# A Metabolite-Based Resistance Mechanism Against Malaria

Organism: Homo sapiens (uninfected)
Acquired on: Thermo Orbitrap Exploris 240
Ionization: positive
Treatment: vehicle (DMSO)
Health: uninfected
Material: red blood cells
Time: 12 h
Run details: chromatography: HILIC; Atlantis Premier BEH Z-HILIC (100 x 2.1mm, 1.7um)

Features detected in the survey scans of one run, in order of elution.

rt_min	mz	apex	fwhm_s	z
14.14	893.7615	6.1e4	7	-
14.14	889.5244	5.9e4	8	-
14.14	897.8200	5.8e4	11	-
14.15	798.9979	1.3e5	10	-
14.15	887.3485	8.4e4	11	-
14.15	892.7019	7.8e4	6	-
14.15	797.8414	7.2e4	18	-
14.15	886.5821	7.0e4	16	-
14.15	156.1491	6.2e4	53	-
14.15	805.6871	6.1e4	6	-
14.17	850.5011	9.0e4	19	-
14.17	798.3149	8.7e4	34	-
14.17	723.3827	8.6e4	17	-
14.17	291.1293	7.2e4	6	-
14.17	756.3492	7.1e4	8	-
14.18	759.1503	1.5e5	8	-
14.18	838.6634	9.3e4	6	1
14.18	804.4193	7.7e4	7	-
14.18	779.8816	7.5e4	9	-
14.18	882.5206	7.0e4	16	-
14.20	319.1605	3.5e5	6	-
14.20	839.5534	1.0e5	19	-
14.20	888.2905	9.9e4	20	-
14.20	797.6316	9.4e4	13	-
14.20	802.2069	8.6e4	16	-
14.20	756.4487	7.8e4	17	-
14.20	842.8316	7.6e4	25	-
14.20	844.1088	6.7e4	10	-
14.21	889.5860	1.3e5	18	-
14.21	840.7219	1.1e5	6	-
14.21	837.8286	8.5e4	14	-
14.21	797.5805	7.5e4	6	-
14.21	794.4180	7.5e4	15	-
14.21	882.4074	6.4e4	15	-
14.21	887.4661	6.3e4	16	-
14.21	886.4648	6.2e4	17	-
14.23	896.8206	8.5e4	8	-
14.23	857.0668	8.5e4	15	-
14.23	888.8209	7.9e4	15	-
14.23	845.1095	6.3e4	6	-
14.23	849.1646	6.2e4	7	-
14.23	800.4724	6.0e4	16	-
14.24	794.9975	8.7e4	12	-
14.24	885.5194	6.2e4	8	-
14.26	857.5677	1.9e5	17	-
14.26	721.4294	1.8e5	6	-
14.26	896.4071	1.3e5	11	-
14.26	887.2305	1.1e5	7	-
14.26	688.4550	9.1e4	7	-
14.26	799.8381	7.5e4	6	-
14.26	839.4934	7.4e4	9	-
14.26	688.5928	5.7e4	4	-
14.27	797.5265	1.7e5	9	-
14.27	887.4081	1.1e5	9	-
14.27	840.8867	1.1e5	7	-
14.27	846.5525	9.8e4	19	-
14.27	797.7367	9.4e4	7	-
14.27	839.8859	8.6e4	18	-
14.27	896.9377	6.1e4	13	-
14.29	838.4403	1.1e5	10	-
14.29	799.9452	7.2e4	6	-
14.29	756.4995	7.2e4	5	-
14.31	721.3344	2.1e5	8	-
14.31	842.7214	1.5e5	8	2
14.31	375.3209	1.5e5	84	-
14.31	795.9975	1.2e5	9	-
14.31	802.4701	1.0e5	6	-
14.31	888.3492	9.3e4	24	-
14.31	758.6494	8.6e4	12	-
14.31	837.8883	7.1e4	9	-
14.32	759.5010	2.2e5	8	-
14.32	892.1152	1.3e5	12	-
14.32	796.4727	1.1e5	8	-
14.32	795.4182	1.1e5	8	-
14.32	844.7173	1.0e5	12	-
14.32	850.4434	9.9e4	8	-
14.32	757.7012	9.2e4	16	-
14.32	798.7366	7.7e4	8	-
14.34	843.8883	1.7e5	19	-
14.34	846.6074	1.3e5	10	-
14.34	889.4086	1.0e5	12	-
14.34	893.5859	9.9e4	11	-
14.34	891.7042	9.2e4	20	-
14.34	844.8304	9.0e4	9	-
14.34	892.4102	8.2e4	22	-
14.34	888.8801	7.0e4	6	-
14.35	838.3300	1.5e5	11	-
14.35	802.3657	1.2e5	12	-
14.35	891.8229	1.2e5	11	-
14.35	837.3310	8.3e4	15	-
14.35	888.8202	6.8e4	11	-
14.35	885.4079	6.7e4	16	-
14.37	840.6651	1.5e5	19	-
14.37	844.2737	1.3e5	23	-
14.37	839.1085	1.0e5	15	-
14.37	800.2083	1.0e5	21	-
14.37	848.9397	8.8e4	12	-
14.37	794.5237	7.7e4	9	-
14.37	894.6365	7.2e4	10	-
14.37	886.5223	6.4e4	7	-
